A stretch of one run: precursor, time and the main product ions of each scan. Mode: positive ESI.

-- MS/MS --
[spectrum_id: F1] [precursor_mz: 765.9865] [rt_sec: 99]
| Product m/z | abundance |
| :--- | :--- |
| 518.3224 | 999 |
| 765.9888 | 232 |
| 459.2485 | 220 |
| 519.3251 | 60 |

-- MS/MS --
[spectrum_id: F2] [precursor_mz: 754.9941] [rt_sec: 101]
| Product m/z | abundance |
| :--- | :--- |
| 518.3194 | 999 |
| 496.3388 | 704 |
| 754.9863 | 681 |
| 459.2453 | 153 |
| 184.0717 | 72 |
| 478.3319 | 68 |
| 519.3240 | 62 |
| 104.1076 | 48 |

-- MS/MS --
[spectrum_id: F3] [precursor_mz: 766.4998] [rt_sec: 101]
| Product m/z | abundance |
| :--- | :--- |
| 518.3199 | 999 |
| 519.3267 | 448 |
| 459.2472 | 228 |
| 460.2501 | 92 |

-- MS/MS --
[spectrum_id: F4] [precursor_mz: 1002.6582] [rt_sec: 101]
| Product m/z | abundance |
| :--- | :--- |
| 1002.6575 | 999 |
| 991.6753 | 175 |
| 496.3395 | 59 |
| 518.3231 | 32 |
| 992.6849 | 30 |
| 534.2962 | 11 |
| 754.9952 | 10 |
| 999.4719 | 9 |
| 910.5621 | 8 |
| 510.3518 | 7 |

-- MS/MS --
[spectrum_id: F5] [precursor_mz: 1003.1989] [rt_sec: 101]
| Product m/z | abundance |
| :--- | :--- |
| 992.6739 | 999 |
| 991.6749 | 876 |
| 496.3385 | 453 |
| 518.3200 | 199 |
| 497.3485 | 128 |
| 999.9625 | 83 |
| 519.3232 | 69 |
| 755.4878 | 69 |
| 104.1058 | 59 |
| 510.3507 | 51 |
| 184.0714 | 49 |
| 993.6879 | 48 |

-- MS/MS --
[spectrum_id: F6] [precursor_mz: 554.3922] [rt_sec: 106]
| Product m/z | abundance |
| :--- | :--- |
| 496.3406 | 999 |
| 554.3943 | 133 |
| 184.0732 | 125 |
| 478.3307 | 83 |

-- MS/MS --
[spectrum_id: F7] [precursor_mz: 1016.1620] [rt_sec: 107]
| Product m/z | abundance |
| :--- | :--- |
| 1016.1692 | 999 |
| 1013.6583 | 31 |
| 1014.6558 | 28 |
| 496.3397 | 26 |
| 992.6776 | 21 |
| 518.3203 | 19 |
| 991.6715 | 17 |
| 519.3242 | 16 |
| 520.3303 | 15 |
| 522.3574 | 9 |
| 544.3382 | 8 |
| 1012.9326 | 6 |
| 460.2488 | 5 |
| 768.4962 | 5 |

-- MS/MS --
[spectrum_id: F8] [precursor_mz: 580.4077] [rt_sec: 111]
| Product m/z | abundance |
| :--- | :--- |
| 522.3563 | 999 |
| 580.4080 | 178 |
| 184.0731 | 105 |
| 504.3453 | 62 |

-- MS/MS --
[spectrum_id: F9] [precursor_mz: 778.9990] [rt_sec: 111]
| Product m/z | abundance |
| :--- | :--- |
| 518.3248 | 999 |
| 544.3423 | 785 |
| 778.9964 | 510 |
| 545.3411 | 186 |
| 485.2645 | 138 |
| 459.2521 | 116 |
| 522.3577 | 87 |
| 104.1062 | 45 |
| 534.2866 | 44 |
| 459.2715 | 41 |

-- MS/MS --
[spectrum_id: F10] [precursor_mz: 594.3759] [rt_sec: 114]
| Product m/z | abundance |
| :--- | :--- |
| 594.3671 | 999 |
| 535.2778 | 160 |
| 184.0732 | 132 |
| 559.4759 | 27 |
| 576.4646 | 26 |
| 104.1077 | 18 |
| 577.4531 | 10 |
| 419.1826 | 10 |
| 576.4910 | 9 |
| 431.1917 | 8 |
| 558.4597 | 7 |
| 279.2328 | 6 |

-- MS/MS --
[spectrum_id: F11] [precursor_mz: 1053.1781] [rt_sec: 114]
| Product m/z | abundance |
| :--- | :--- |
| 1053.1708 | 999 |
| 544.3376 | 576 |
| 532.3380 | 290 |
| 1040.6814 | 239 |
| 1039.6675 | 173 |
| 518.3124 | 130 |
| 545.3416 | 129 |
| 485.2637 | 92 |
| 560.3139 | 81 |
| 1039.6997 | 75 |
| 473.2591 | 70 |
| 523.3508 | 47 |
| 522.3546 | 42 |
| 1041.6838 | 33 |

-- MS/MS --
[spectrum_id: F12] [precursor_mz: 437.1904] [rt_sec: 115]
| Product m/z | abundance |
| :--- | :--- |
| 437.1958 | 999 |
| 319.1936 | 172 |
| 377.1277 | 141 |
| 261.0386 | 77 |
| 377.2462 | 37 |
| 378.2361 | 34 |
| 419.3413 | 33 |
| 231.0061 | 18 |
| 159.1096 | 18 |
| 303.1153 | 13 |
| 148.0232 | 9 |
| 402.2315 | 9 |
| 319.2181 | 9 |
| 217.0585 | 8 |

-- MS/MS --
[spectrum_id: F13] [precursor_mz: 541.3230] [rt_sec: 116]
| Product m/z | abundance |
| :--- | :--- |
| 541.3274 | 999 |
| 523.4344 | 130 |
| 505.4312 | 117 |
| 504.3419 | 76 |
| 506.4335 | 70 |
| 524.4362 | 50 |
| 104.1071 | 49 |
| 219.1745 | 44 |
| 511.7970 | 41 |
| 281.2491 | 30 |
| 488.4235 | 28 |
| 457.2019 | 26 |
| 487.4071 | 25 |
| 483.3664 | 18 |

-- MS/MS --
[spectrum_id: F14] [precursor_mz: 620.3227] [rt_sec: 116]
| Product m/z | abundance |
| :--- | :--- |
| 620.3202 | 999 |
| 184.0737 | 205 |
| 560.3051 | 103 |
| 104.1066 | 32 |
| 457.2029 | 30 |
| 321.2067 | 21 |
| 603.4755 | 20 |
| 501.2365 | 18 |
| 342.1847 | 16 |
| 504.2722 | 16 |
| 445.2169 | 15 |
| 504.2943 | 13 |
| 465.1754 | 11 |
| 162.9445 | 10 |

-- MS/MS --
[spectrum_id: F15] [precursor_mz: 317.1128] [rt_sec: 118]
| Product m/z | abundance |
| :--- | :--- |
| 317.1146 | 999 |
| 282.2537 | 72 |
| 281.2459 | 70 |
| 179.1435 | 42 |
| 256.9599 | 32 |
| 264.1644 | 29 |
| 300.2677 | 23 |
| 257.2560 | 21 |
| 123.1141 | 15 |
| 274.9789 | 15 |
| 111.0784 | 14 |
| 245.2287 | 14 |
| 81.0767 | 12 |
| 119.0845 | 10 |

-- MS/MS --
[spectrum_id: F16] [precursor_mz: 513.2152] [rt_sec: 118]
| Product m/z | abundance |
| :--- | :--- |
| 457.1527 | 999 |
| 513.2169 | 391 |

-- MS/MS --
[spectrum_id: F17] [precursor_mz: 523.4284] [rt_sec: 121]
| Product m/z | abundance |
| :--- | :--- |
| 184.0734 | 999 |
| 505.3485 | 605 |
| 185.0760 | 279 |
| 104.1075 | 225 |
| 105.1114 | 59 |
| 521.6966 | 51 |
| 124.9996 | 49 |
| 340.2878 | 49 |

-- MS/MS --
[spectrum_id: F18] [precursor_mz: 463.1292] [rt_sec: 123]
| Product m/z | abundance |
| :--- | :--- |
| 281.0543 | 999 |
| 223.0648 | 627 |
| 297.0818 | 463 |
| 207.0329 | 384 |
| 463.1357 | 289 |
| 355.0681 | 247 |
| 371.0935 | 205 |
| 429.0905 | 143 |
| 445.1194 | 128 |
| 371.1242 | 117 |
| 265.0202 | 70 |
| 149.0477 | 69 |
| 266.9976 | 69 |
| 446.1100 | 55 |

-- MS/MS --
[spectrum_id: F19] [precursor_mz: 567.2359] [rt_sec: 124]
| Product m/z | abundance |
| :--- | :--- |
| 567.2406 | 999 |
| 59.0628 | 111 |
| 532.4483 | 47 |
| 549.4472 | 31 |
| 507.2604 | 20 |
| 526.2417 | 18 |
| 507.0766 | 17 |
| 447.2810 | 17 |
| 550.4666 | 15 |
| 509.3509 | 12 |
| 480.3667 | 12 |
| 508.2533 | 11 |
| 514.4642 | 11 |
| 403.2916 | 11 |

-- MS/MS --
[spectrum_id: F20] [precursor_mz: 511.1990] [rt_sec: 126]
| Product m/z | abundance |
| :--- | :--- |
| 184.0734 | 999 |
| 493.3494 | 557 |
| 511.1969 | 304 |
| 185.0764 | 301 |
| 104.1069 | 207 |
| 455.1329 | 185 |
| 328.2931 | 64 |
| 124.9990 | 59 |
| 105.1105 | 58 |
| 86.0965 | 43 |

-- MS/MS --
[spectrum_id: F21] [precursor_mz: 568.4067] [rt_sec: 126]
| Product m/z | abundance |
| :--- | :--- |
| 510.3553 | 999 |
| 568.4105 | 146 |
| 184.0723 | 130 |
| 492.3459 | 61 |

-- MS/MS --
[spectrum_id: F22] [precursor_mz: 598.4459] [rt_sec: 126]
| Product m/z | abundance |
| :--- | :--- |
| 511.3447 | 999 |
| 184.0741 | 792 |
| 510.3565 | 649 |
| 511.3702 | 634 |
| 581.4774 | 323 |
| 581.2511 | 303 |
| 104.1069 | 282 |
| 510.3717 | 227 |
| 435.2391 | 210 |
| 581.4529 | 202 |
| 538.3183 | 194 |
| 545.4654 | 176 |
| 567.3104 | 160 |
| 580.3803 | 156 |

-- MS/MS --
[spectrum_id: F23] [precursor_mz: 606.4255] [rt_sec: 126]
| Product m/z | abundance |
| :--- | :--- |
| 548.3713 | 999 |
| 184.0744 | 283 |
| 532.3334 | 220 |
| 571.4536 | 111 |
| 118.1217 | 107 |
| 433.1600 | 96 |
| 571.4394 | 83 |
| 473.2574 | 57 |
| 589.4661 | 56 |
| 548.3187 | 54 |
| 503.2538 | 52 |
| 279.2407 | 48 |
| 74.0994 | 45 |
| 589.4175 | 42 |

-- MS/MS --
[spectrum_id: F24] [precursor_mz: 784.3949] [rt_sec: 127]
| Product m/z | abundance |
| :--- | :--- |
| 433.1538 | 999 |
| 489.2173 | 537 |
| 506.2432 | 340 |
| 377.0920 | 159 |
| 279.1596 | 82 |
| 335.1775 | 60 |

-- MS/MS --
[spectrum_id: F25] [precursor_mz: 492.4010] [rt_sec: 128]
| Product m/z | abundance |
| :--- | :--- |
| 475.3771 | 999 |
| 492.3953 | 836 |
| 251.1990 | 641 |
| 439.3557 | 309 |
| 457.3715 | 255 |
| 433.1565 | 234 |
| 475.2927 | 148 |
| 429.3683 | 98 |
| 434.1694 | 94 |
| 436.1600 | 76 |
| 195.1371 | 71 |
| 421.3537 | 68 |
| 223.1663 | 66 |
| 163.1129 | 58 |

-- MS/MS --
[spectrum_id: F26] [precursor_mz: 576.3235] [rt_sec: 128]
| Product m/z | abundance |
| :--- | :--- |
| 576.3236 | 999 |
| 531.2712 | 219 |
| 88.1130 | 215 |
| 119.0856 | 69 |
| 397.2015 | 35 |
| 263.1281 | 30 |
| 411.1764 | 17 |
| 133.0644 | 14 |
| 433.1559 | 14 |
| 307.1184 | 11 |

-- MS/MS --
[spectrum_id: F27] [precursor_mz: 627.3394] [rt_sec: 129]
| Product m/z | abundance |
| :--- | :--- |
| 627.3477 | 999 |
| 97.0764 | 276 |
| 610.2746 | 52 |
| 139.1208 | 47 |
| 610.4835 | 41 |
| 531.2844 | 39 |
| 610.3653 | 31 |
| 538.4542 | 29 |
| 301.1460 | 29 |
| 289.2094 | 21 |
| 569.3754 | 20 |
| 544.3474 | 19 |
| 349.0627 | 16 |
| 59.0614 | 13 |

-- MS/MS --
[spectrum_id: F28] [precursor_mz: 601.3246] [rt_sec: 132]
| Product m/z | abundance |
| :--- | :--- |
| 601.3280 | 999 |
| 71.0612 | 152 |
| 583.4713 | 32 |
| 345.2148 | 23 |
| 345.2025 | 17 |
| 541.3313 | 7 |
| 506.1005 | 7 |

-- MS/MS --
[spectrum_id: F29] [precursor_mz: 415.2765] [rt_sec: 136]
| Product m/z | abundance |
| :--- | :--- |
| 295.1945 | 999 |
| 415.2819 | 347 |
| 355.2162 | 215 |
| 119.0852 | 64 |
| 313.2076 | 43 |

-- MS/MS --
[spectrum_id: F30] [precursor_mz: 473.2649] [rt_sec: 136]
| Product m/z | abundance |
| :--- | :--- |
| 473.2646 | 999 |
| 295.1931 | 292 |
| 59.0634 | 180 |
| 353.1599 | 92 |
| 353.2366 | 84 |
| 413.2666 | 80 |
| 355.2116 | 54 |
| 413.2358 | 25 |
| 429.2976 | 15 |
| 429.3904 | 15 |

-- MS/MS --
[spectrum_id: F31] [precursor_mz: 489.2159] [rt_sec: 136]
| Product m/z | abundance |
| :--- | :--- |
| 377.0899 | 999 |
| 489.2199 | 834 |
| 433.1544 | 437 |
| 321.0311 | 344 |
| 147.0205 | 110 |
| 471.4202 | 55 |
| 165.0289 | 50 |

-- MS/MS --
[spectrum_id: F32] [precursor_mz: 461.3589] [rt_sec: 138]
| Product m/z | abundance |
| :--- | :--- |
| 461.3596 | 999 |
| 401.3333 | 82 |
| 399.3340 | 76 |
| 405.1356 | 66 |
| 299.1926 | 56 |
| 443.3556 | 46 |
| 300.1893 | 42 |
| 325.2193 | 39 |
| 281.2209 | 36 |
| 279.2103 | 36 |
| 401.3029 | 33 |
| 59.0614 | 25 |
| 281.2088 | 23 |
| 426.3213 | 22 |

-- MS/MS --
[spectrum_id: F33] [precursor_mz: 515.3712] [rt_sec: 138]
| Product m/z | abundance |
| :--- | :--- |
| 515.3725 | 999 |
| 265.1780 | 185 |
| 247.1673 | 130 |
| 273.1812 | 114 |
| 291.1947 | 62 |
| 462.4120 | 41 |
| 434.4062 | 24 |
| 411.1766 | 22 |
| 498.4290 | 22 |
| 456.3199 | 21 |
| 444.3940 | 16 |
| 498.4118 | 15 |
| 323.2271 | 14 |
| 480.3935 | 14 |

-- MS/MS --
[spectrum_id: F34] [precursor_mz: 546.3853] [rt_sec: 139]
| Product m/z | abundance |
| :--- | :--- |
| 487.2804 | 999 |
| 341.3056 | 358 |
| 146.9811 | 225 |

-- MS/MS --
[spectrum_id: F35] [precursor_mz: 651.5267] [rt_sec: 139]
| Product m/z | abundance |
| :--- | :--- |
| 651.5297 | 999 |
| 184.0730 | 579 |
| 185.0764 | 143 |
| 59.0621 | 79 |
| 591.3736 | 36 |

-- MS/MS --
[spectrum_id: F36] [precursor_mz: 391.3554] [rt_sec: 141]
| Product m/z | abundance |
| :--- | :--- |
| 149.0229 | 999 |
| 391.3535 | 236 |
| 167.0334 | 155 |
| 279.1570 | 88 |
| 331.0384 | 41 |

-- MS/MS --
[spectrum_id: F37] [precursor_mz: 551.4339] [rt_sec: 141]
| Product m/z | abundance |
| :--- | :--- |
| 534.2913 | 999 |
| 119.0847 | 166 |
| 533.4603 | 126 |
| 295.1976 | 120 |
| 238.1652 | 88 |
| 237.1597 | 88 |
| 59.0627 | 82 |
| 309.1386 | 77 |
| 184.0783 | 74 |
| 120.0857 | 70 |
| 413.2030 | 66 |
| 280.1229 | 59 |
| 439.1391 | 57 |
| 414.2006 | 55 |

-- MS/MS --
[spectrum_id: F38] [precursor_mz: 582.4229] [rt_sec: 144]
| Product m/z | abundance |
| :--- | :--- |
| 524.3714 | 999 |
| 582.4234 | 165 |
| 184.0732 | 113 |
| 506.3577 | 69 |

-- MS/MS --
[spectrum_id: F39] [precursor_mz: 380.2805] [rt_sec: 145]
| Product m/z | abundance |
| :--- | :--- |
| 321.2130 | 999 |
| 102.1285 | 679 |
| 339.1856 | 294 |
| 251.0451 | 231 |
| 149.0221 | 189 |
| 251.0938 | 96 |
| 279.1565 | 87 |
| 185.0067 | 71 |
| 322.2130 | 69 |
| 170.9919 | 64 |
| 233.0791 | 63 |
| 205.0864 | 59 |
| 264.2628 | 54 |
| 60.0831 | 51 |

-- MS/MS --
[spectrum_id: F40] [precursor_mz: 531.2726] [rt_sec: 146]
| Product m/z | abundance |
| :--- | :--- |
| 531.2742 | 999 |
| 119.0853 | 403 |
| 472.3079 | 217 |
| 133.0645 | 91 |
| 397.1991 | 83 |
| 411.1803 | 64 |
| 263.1294 | 54 |
| 307.1190 | 41 |
| 471.3036 | 39 |
| 235.1498 | 34 |
| 279.1250 | 18 |

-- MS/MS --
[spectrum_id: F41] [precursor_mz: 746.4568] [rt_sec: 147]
| Product m/z | abundance |
| :--- | :--- |
| 746.4633 | 999 |
| 184.0724 | 122 |
| 686.4605 | 67 |
| 546.3591 | 64 |
| 688.4389 | 53 |
| 728.4540 | 22 |
| 686.3289 | 17 |
| 304.0726 | 14 |
| 687.4405 | 12 |
| 685.4360 | 10 |
| 547.3464 | 9 |
| 524.3904 | 9 |
| 286.0533 | 8 |
| 626.4618 | 8 |

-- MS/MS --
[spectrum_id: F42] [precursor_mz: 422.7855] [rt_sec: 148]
| Product m/z | abundance |
| :--- | :--- |
| 321.2089 | 999 |
| 422.7914 | 995 |
| 322.2173 | 310 |
| 405.3118 | 280 |
| 323.2226 | 236 |
| 184.0715 | 195 |
| 240.1054 | 160 |
| 404.3508 | 112 |
| 381.2507 | 93 |
| 112.9872 | 91 |
| 282.1604 | 80 |
| 405.3615 | 80 |
| 124.9994 | 62 |
| 192.9585 | 55 |

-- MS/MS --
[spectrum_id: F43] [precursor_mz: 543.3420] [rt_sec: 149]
| Product m/z | abundance |
| :--- | :--- |
| 543.3448 | 999 |
| 506.3592 | 144 |
| 104.1071 | 75 |
| 513.8124 | 53 |
| 459.2220 | 38 |
| 341.3062 | 34 |
| 506.2939 | 33 |
| 503.2467 | 22 |
| 447.2885 | 15 |
| 240.0986 | 14 |
| 162.9462 | 14 |
| 323.2241 | 10 |
| 316.9539 | 10 |
| 184.0732 | 10 |

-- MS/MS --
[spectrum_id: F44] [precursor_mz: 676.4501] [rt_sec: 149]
| Product m/z | abundance |
| :--- | :--- |
| 676.4481 | 999 |
| 616.1769 | 635 |
| 184.0728 | 197 |
| 557.1545 | 45 |

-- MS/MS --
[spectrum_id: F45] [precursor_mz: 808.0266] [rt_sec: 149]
| Product m/z | abundance |
| :--- | :--- |
| 546.3535 | 999 |
| 808.0358 | 236 |
| 487.2816 | 152 |
| 547.3652 | 54 |

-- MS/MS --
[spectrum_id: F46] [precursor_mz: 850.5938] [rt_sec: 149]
| Product m/z | abundance |
| :--- | :--- |
| 546.3535 | 999 |
| 465.2356 | 335 |
| 487.2782 | 268 |
| 568.3408 | 149 |
| 524.3757 | 45 |

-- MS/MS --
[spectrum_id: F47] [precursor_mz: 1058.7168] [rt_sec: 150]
| Product m/z | abundance |
| :--- | :--- |
| 1058.7217 | 999 |
| 1047.7284 | 202 |
| 524.3705 | 47 |
| 546.3475 | 22 |
| 1048.7329 | 18 |
| 1055.3344 | 11 |
| 562.3350 | 8 |

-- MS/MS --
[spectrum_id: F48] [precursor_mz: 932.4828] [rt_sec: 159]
| Product m/z | abundance |
| :--- | :--- |
| 637.3050 | 999 |
| 654.3322 | 477 |
| 932.4791 | 124 |
| 581.2427 | 116 |

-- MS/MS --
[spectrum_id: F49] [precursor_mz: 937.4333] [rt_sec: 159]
| Product m/z | abundance |
| :--- | :--- |
| 659.2867 | 999 |
| 937.4395 | 910 |
| 301.1416 | 363 |

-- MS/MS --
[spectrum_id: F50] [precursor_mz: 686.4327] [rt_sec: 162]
| Product m/z | abundance |
| :--- | :--- |
| 686.4317 | 999 |
| 669.3316 | 371 |
| 645.3148 | 115 |
| 184.0719 | 106 |
| 645.3356 | 61 |
| 613.2708 | 45 |
| 627.3455 | 43 |
| 503.3441 | 32 |
| 546.3414 | 30 |
| 663.3242 | 30 |
| 669.5318 | 29 |
| 627.3170 | 27 |
| 459.2726 | 24 |
| 656.8051 | 20 |

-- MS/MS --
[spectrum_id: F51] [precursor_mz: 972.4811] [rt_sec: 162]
| Product m/z | abundance |
| :--- | :--- |
| 637.3060 | 999 |
| 654.3329 | 411 |
| 972.4839 | 251 |
| 581.2432 | 186 |
| 638.3125 | 165 |
| 655.3371 | 49 |

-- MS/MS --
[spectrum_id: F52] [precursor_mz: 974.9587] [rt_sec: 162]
| Product m/z | abundance |
| :--- | :--- |
| 637.3062 | 999 |
| 659.2884 | 723 |
| 974.9619 | 661 |
| 654.3314 | 217 |
| 638.3098 | 178 |
| 581.2424 | 138 |
| 660.2943 | 70 |
| 639.3104 | 66 |

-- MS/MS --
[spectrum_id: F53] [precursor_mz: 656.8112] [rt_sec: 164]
| Product m/z | abundance |
| :--- | :--- |
| 639.3110 | 999 |
| 637.3045 | 415 |
| 583.2483 | 343 |
| 640.3125 | 152 |
| 581.2401 | 146 |
| 656.8066 | 115 |
| 582.2412 | 77 |
| 527.1872 | 74 |
| 654.3356 | 60 |
| 584.2555 | 43 |

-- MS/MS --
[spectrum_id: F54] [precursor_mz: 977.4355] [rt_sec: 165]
| Product m/z | abundance |
| :--- | :--- |
| 659.2843 | 999 |
| 977.4368 | 934 |
| 660.2800 | 69 |

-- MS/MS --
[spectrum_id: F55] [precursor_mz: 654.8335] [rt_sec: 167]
| Product m/z | abundance |
| :--- | :--- |
| 637.3062 | 999 |
| 638.3086 | 507 |
| 581.2432 | 487 |
| 582.2441 | 165 |
| 525.1785 | 145 |
| 337.0241 | 48 |
| 393.0876 | 40 |

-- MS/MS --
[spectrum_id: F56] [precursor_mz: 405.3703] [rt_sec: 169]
| Product m/z | abundance |
| :--- | :--- |
| 405.3697 | 999 |
| 59.0633 | 117 |
| 387.3301 | 84 |
| 388.2007 | 32 |
| 369.3099 | 23 |
| 279.2268 | 23 |
| 293.2369 | 19 |
| 345.2197 | 18 |
| 344.9764 | 18 |
| 127.0984 | 18 |
| 191.1393 | 17 |
| 346.0281 | 15 |
| 95.0882 | 12 |
| 295.1939 | 12 |

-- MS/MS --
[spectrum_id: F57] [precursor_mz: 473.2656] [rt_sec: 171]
| Product m/z | abundance |
| :--- | :--- |
| 473.2640 | 999 |
| 59.0623 | 185 |
| 413.2614 | 21 |
| 324.3216 | 15 |

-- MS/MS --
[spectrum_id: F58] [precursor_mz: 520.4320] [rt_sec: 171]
| Product m/z | abundance |
| :--- | :--- |
| 503.4119 | 999 |
| 467.3877 | 258 |
| 184.0732 | 254 |
| 239.1609 | 254 |
| 485.3973 | 225 |
| 240.1669 | 197 |
| 279.2323 | 162 |
| 223.1721 | 124 |
| 502.3285 | 103 |
| 503.3199 | 98 |
| 251.2003 | 93 |
| 205.1536 | 82 |
| 304.2365 | 69 |
| 303.2227 | 60 |

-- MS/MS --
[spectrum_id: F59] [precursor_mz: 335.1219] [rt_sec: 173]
| Product m/z | abundance |
| :--- | :--- |
| 335.1241 | 999 |
| 318.2654 | 102 |
| 149.0244 | 68 |
| 282.2433 | 42 |
| 300.2618 | 33 |
| 264.2373 | 25 |
| 81.0739 | 24 |
| 208.1810 | 22 |
| 164.1382 | 20 |
| 256.9590 | 18 |
| 88.1148 | 14 |
| 282.2650 | 10 |

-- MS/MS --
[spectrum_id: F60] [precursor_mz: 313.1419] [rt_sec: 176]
| Product m/z | abundance |
| :--- | :--- |
| 149.0230 | 999 |
| 91.0553 | 655 |
| 313.1460 | 600 |
| 205.0848 | 176 |
| 239.0724 | 59 |
| 295.2634 | 56 |

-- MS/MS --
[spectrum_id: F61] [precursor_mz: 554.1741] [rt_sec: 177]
| Product m/z | abundance |
| :--- | :--- |
| 371.1014 | 999 |
| 355.0697 | 640 |
| 554.1745 | 280 |
| 223.0626 | 262 |
| 281.0515 | 183 |
| 266.9994 | 168 |
| 537.1472 | 115 |
| 207.0317 | 85 |
| 297.0823 | 51 |

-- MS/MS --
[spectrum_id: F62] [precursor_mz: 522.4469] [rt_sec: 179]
| Product m/z | abundance |
| :--- | :--- |
| 505.4235 | 999 |
| 487.4081 | 492 |
| 184.0723 | 469 |
| 469.4061 | 411 |
| 504.3475 | 246 |
| 451.3906 | 91 |
| 486.4105 | 85 |
| 504.4001 | 77 |
| 104.1090 | 71 |
| 377.3344 | 66 |
| 86.0986 | 51 |
| 280.2279 | 50 |
| 505.2983 | 48 |
| 445.3965 | 45 |

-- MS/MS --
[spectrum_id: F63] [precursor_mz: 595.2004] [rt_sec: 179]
| Product m/z | abundance |
| :--- | :--- |
| 595.2053 | 999 |
| 560.4805 | 400 |
| 59.0624 | 248 |
| 577.4833 | 199 |
| 542.4675 | 181 |
| 317.1176 | 143 |
| 560.4578 | 137 |
| 578.4849 | 127 |
| 405.3745 | 118 |
| 559.4690 | 81 |
| 578.5153 | 59 |
| 279.2199 | 57 |
| 535.1859 | 45 |
| 523.4442 | 45 |

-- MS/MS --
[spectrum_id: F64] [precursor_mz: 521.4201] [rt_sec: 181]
| Product m/z | abundance |
| :--- | :--- |
| 521.4198 | 999 |
| 504.4127 | 172 |
| 503.4234 | 91 |
| 485.3902 | 83 |
| 468.3961 | 64 |
| 503.4018 | 54 |
| 349.2938 | 50 |
| 467.3943 | 49 |
| 349.3123 | 48 |
| 459.3640 | 40 |
| 223.1696 | 39 |
| 391.3387 | 37 |
| 263.2283 | 35 |
| 281.0519 | 31 |

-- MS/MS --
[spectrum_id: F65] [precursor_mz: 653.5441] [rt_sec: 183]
| Product m/z | abundance |
| :--- | :--- |
| 653.5486 | 999 |
| 637.2968 | 119 |
| 59.0632 | 109 |
| 636.3242 | 55 |
| 593.3527 | 35 |
| 635.3811 | 27 |
| 593.4094 | 26 |
| 593.3836 | 18 |
| 184.0728 | 15 |
| 280.1781 | 12 |
| 636.3492 | 9 |
| 375.3081 | 7 |

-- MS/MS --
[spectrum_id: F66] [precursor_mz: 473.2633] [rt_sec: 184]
| Product m/z | abundance |
| :--- | :--- |
| 473.2645 | 999 |
| 59.0623 | 147 |
| 88.1114 | 65 |
| 420.4087 | 26 |
| 455.3762 | 18 |
| 301.1401 | 15 |
| 420.3826 | 13 |
| 173.0760 | 8 |

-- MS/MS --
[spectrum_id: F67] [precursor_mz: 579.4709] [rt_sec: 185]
| Product m/z | abundance |
| :--- | :--- |
| 301.1405 | 999 |
| 561.4835 | 145 |

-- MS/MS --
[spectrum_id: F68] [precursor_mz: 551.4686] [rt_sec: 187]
| Product m/z | abundance |
| :--- | :--- |
| 533.4565 | 999 |
| 551.4720 | 759 |
| 515.4410 | 265 |
| 533.3972 | 99 |
| 389.3725 | 98 |
| 497.4302 | 88 |
| 417.3719 | 68 |
| 491.3197 | 66 |
| 141.0438 | 48 |
| 433.3641 | 48 |
| 463.3670 | 47 |
| 379.2831 | 45 |

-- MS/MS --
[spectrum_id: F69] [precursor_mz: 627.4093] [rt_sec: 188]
| Product m/z | abundance |
| :--- | :--- |
| 627.4186 | 999 |
| 219.1733 | 731 |
| 434.3879 | 108 |
| 301.1408 | 90 |
| 610.3991 | 80 |
| 432.3914 | 75 |
| 59.0625 | 69 |
| 165.0882 | 57 |
| 610.3691 | 32 |
| 567.4117 | 31 |
| 610.4627 | 30 |

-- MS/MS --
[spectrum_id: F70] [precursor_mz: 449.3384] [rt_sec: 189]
| Product m/z | abundance |
| :--- | :--- |
| 367.2816 | 999 |
| 389.2556 | 581 |
| 59.0623 | 370 |
| 414.3436 | 209 |
| 372.0930 | 98 |
| 104.9923 | 83 |
| 431.3462 | 80 |
| 407.2583 | 60 |
| 432.2907 | 53 |
| 315.2228 | 53 |
| 403.3672 | 51 |
| 307.2390 | 42 |

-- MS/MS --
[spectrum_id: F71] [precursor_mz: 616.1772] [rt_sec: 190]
| Product m/z | abundance |
| :--- | :--- |
| 616.1751 | 999 |
| 557.1620 | 88 |
| 281.2468 | 36 |
| 282.2527 | 34 |
| 599.5181 | 28 |
| 581.5090 | 22 |
| 498.1399 | 22 |
| 581.3997 | 22 |
| 581.0922 | 16 |
| 498.2690 | 15 |
| 283.2576 | 14 |
| 319.2706 | 12 |
| 263.2355 | 12 |
| 580.4880 | 11 |

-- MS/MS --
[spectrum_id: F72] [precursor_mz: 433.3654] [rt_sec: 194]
| Product m/z | abundance |
| :--- | :--- |
| 433.3651 | 999 |
| 416.2193 | 263 |
| 119.0851 | 92 |
| 367.2880 | 88 |
| 415.3473 | 64 |
| 136.0845 | 63 |
| 135.0822 | 39 |
| 59.0641 | 34 |
| 416.2524 | 26 |
| 373.2815 | 24 |
| 120.0971 | 23 |
| 299.2485 | 22 |
| 197.0764 | 18 |
| 108.0845 | 17 |

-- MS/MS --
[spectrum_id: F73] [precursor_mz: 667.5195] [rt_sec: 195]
| Product m/z | abundance |
| :--- | :--- |
| 667.5176 | 999 |
| 309.2106 | 176 |
| 323.2252 | 101 |
| 607.4974 | 76 |
| 383.2440 | 36 |
| 308.2344 | 11 |
| 370.3524 | 7 |

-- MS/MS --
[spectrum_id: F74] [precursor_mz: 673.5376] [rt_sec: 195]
| Product m/z | abundance |
| :--- | :--- |
| 329.2401 | 999 |
| 673.5314 | 631 |
| 367.2825 | 164 |
| 613.5040 | 79 |
| 389.2682 | 58 |

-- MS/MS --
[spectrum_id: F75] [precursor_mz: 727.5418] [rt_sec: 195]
| Product m/z | abundance |
| :--- | :--- |
| 667.5171 | 999 |
| 443.2658 | 183 |
| 309.2101 | 108 |
| 727.5390 | 104 |
| 607.4941 | 71 |
| 383.2481 | 58 |
| 323.2242 | 47 |

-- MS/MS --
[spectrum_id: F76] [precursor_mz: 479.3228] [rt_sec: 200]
| Product m/z | abundance |
| :--- | :--- |
| 479.3271 | 999 |
| 88.1135 | 402 |
| 461.3838 | 301 |
| 59.0627 | 226 |
| 89.1163 | 119 |
| 443.3763 | 93 |
| 309.2145 | 54 |
| 419.2632 | 32 |
| 415.3799 | 32 |
| 425.3600 | 24 |
| 164.0667 | 23 |
| 425.3405 | 21 |
| 136.0730 | 19 |
| 176.0730 | 18 |

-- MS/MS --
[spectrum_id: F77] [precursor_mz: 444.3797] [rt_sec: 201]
| Product m/z | abundance |
| :--- | :--- |
| 444.3795 | 999 |
| 59.0621 | 358 |
| 324.2286 | 78 |
| 427.3672 | 54 |
| 381.3771 | 49 |
| 310.2124 | 37 |
| 384.2434 | 29 |
| 323.2212 | 26 |
| 395.3190 | 25 |
| 185.1086 | 19 |
| 427.3420 | 18 |
| 363.3687 | 17 |

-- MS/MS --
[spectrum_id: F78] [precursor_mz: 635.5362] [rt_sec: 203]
| Product m/z | abundance |
| :--- | :--- |
| 635.5314 | 999 |
| 59.0625 | 88 |
| 355.2157 | 71 |
| 618.4354 | 32 |
| 617.3734 | 17 |
| 618.4655 | 15 |
| 617.4641 | 10 |
| 353.2057 | 10 |
| 355.1864 | 9 |
| 577.4701 | 8 |
| 337.2068 | 8 |
| 301.1537 | 8 |
| 489.3657 | 8 |
| 617.4242 | 8 |

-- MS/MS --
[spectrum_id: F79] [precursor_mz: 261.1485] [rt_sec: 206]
| Product m/z | abundance |
| :--- | :--- |
| 98.9730 | 999 |
| 139.9997 | 887 |
| 158.9924 | 713 |
| 159.0330 | 450 |
| 99.9826 | 357 |
| 160.0010 | 271 |
| 98.9815 | 177 |

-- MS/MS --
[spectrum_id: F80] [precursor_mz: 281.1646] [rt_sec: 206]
| Product m/z | abundance |
| :--- | :--- |
| 151.0284 | 999 |
| 150.0251 | 769 |
| 149.0226 | 404 |
| 281.1637 | 283 |
| 207.0892 | 140 |
| 206.0883 | 116 |
| 121.0314 | 40 |

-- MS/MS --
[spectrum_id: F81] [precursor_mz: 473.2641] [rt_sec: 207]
| Product m/z | abundance |
| :--- | :--- |
| 473.2649 | 999 |
| 59.0622 | 203 |
| 413.2676 | 157 |
| 413.2494 | 63 |
| 413.2818 | 47 |
| 415.2825 | 29 |
| 301.1330 | 27 |
| 420.3823 | 26 |
| 88.1159 | 22 |
| 109.0994 | 13 |
| 415.3305 | 13 |
| 392.3165 | 12 |

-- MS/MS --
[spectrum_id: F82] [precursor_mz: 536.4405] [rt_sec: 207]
| Product m/z | abundance |
| :--- | :--- |
| 478.3905 | 999 |
| 460.3839 | 533 |
| 519.4379 | 213 |
| 476.3087 | 167 |
| 415.0410 | 165 |
| 478.1720 | 130 |
| 478.2273 | 130 |
| 449.3595 | 108 |
| 59.0639 | 86 |
| 281.0622 | 86 |
| 326.9650 | 77 |
| 490.4717 | 75 |
| 104.1118 | 69 |
| 442.3706 | 54 |

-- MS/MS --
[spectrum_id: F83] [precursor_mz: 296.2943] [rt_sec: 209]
| Product m/z | abundance |
| :--- | :--- |
| 149.0229 | 999 |
| 279.1584 | 201 |
| 205.0855 | 190 |
| 296.2928 | 120 |

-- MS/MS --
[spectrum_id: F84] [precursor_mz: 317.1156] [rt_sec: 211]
| Product m/z | abundance |
| :--- | :--- |
| 317.1120 | 999 |
| 256.9653 | 159 |
| 281.2421 | 53 |
| 300.2611 | 45 |
| 274.9724 | 33 |
| 141.0905 | 23 |
| 88.1116 | 12 |
| 81.0670 | 12 |
| 281.2310 | 11 |
| 109.1042 | 7 |

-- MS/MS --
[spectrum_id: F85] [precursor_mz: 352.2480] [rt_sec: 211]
| Product m/z | abundance |
| :--- | :--- |
| 74.0975 | 999 |
| 352.2486 | 696 |
| 59.0632 | 85 |
| 335.2881 | 62 |
| 224.1582 | 51 |

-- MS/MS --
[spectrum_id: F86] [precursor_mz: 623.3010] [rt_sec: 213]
| Product m/z | abundance |
| :--- | :--- |
| 623.2987 | 999 |
| 59.0614 | 63 |
| 621.2943 | 36 |
| 605.4025 | 31 |
| 563.3640 | 30 |
| 563.2217 | 20 |
| 233.0706 | 19 |
| 605.4476 | 15 |
| 588.5124 | 15 |
| 291.1622 | 14 |
| 184.0781 | 11 |
| 565.3540 | 10 |
| 563.3255 | 10 |
| 563.4327 | 10 |

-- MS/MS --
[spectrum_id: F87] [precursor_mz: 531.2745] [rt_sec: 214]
| Product m/z | abundance |
| :--- | :--- |
| 531.2750 | 999 |
| 119.0851 | 259 |
| 397.2019 | 83 |
| 133.0642 | 78 |
| 411.1790 | 42 |
| 307.1133 | 38 |
| 243.0981 | 28 |
| 263.1240 | 26 |
| 235.1479 | 17 |
| 135.0784 | 11 |

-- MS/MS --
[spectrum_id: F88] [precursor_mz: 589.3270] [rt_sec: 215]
| Product m/z | abundance |
| :--- | :--- |
| 589.3297 | 999 |
| 59.0622 | 102 |
| 571.3640 | 6 |
| 571.4417 | 6 |

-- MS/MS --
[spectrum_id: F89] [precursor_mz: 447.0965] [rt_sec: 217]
| Product m/z | abundance |
| :--- | :--- |
| 429.0931 | 999 |
| 341.0202 | 825 |
| 447.0964 | 289 |
| 429.3593 | 239 |
| 223.0572 | 193 |
| 207.0285 | 166 |
| 149.0232 | 123 |
| 147.0638 | 114 |
| 59.0632 | 105 |
| 165.0941 | 102 |
| 184.0765 | 98 |
| 429.1185 | 90 |
| 73.0472 | 80 |
| 165.0840 | 74 |

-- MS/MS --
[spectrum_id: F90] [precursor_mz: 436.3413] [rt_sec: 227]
| Product m/z | abundance |
| :--- | :--- |
| 436.3475 | 999 |
| 391.2847 | 347 |
| 149.0249 | 259 |
| 279.1543 | 132 |
| 377.1242 | 70 |
| 167.0372 | 51 |
| 377.1315 | 48 |
| 418.3949 | 45 |
| 419.4050 | 20 |
| 88.1115 | 14 |

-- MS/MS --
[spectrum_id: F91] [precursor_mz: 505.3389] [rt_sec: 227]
| Product m/z | abundance |
| :--- | :--- |
| 505.3360 | 999 |
| 496.8717 | 437 |
| 470.3688 | 260 |
| 133.0848 | 131 |
| 488.3603 | 112 |
| 89.0633 | 101 |
| 115.0899 | 81 |
| 373.2958 | 73 |
| 231.1255 | 58 |
| 115.0827 | 41 |
| 59.0630 | 37 |
| 175.0924 | 33 |
| 149.0350 | 31 |
| 445.3355 | 27 |

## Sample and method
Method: QTOF positive mode
Material: pooled human plasma standard
Run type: standard
Project: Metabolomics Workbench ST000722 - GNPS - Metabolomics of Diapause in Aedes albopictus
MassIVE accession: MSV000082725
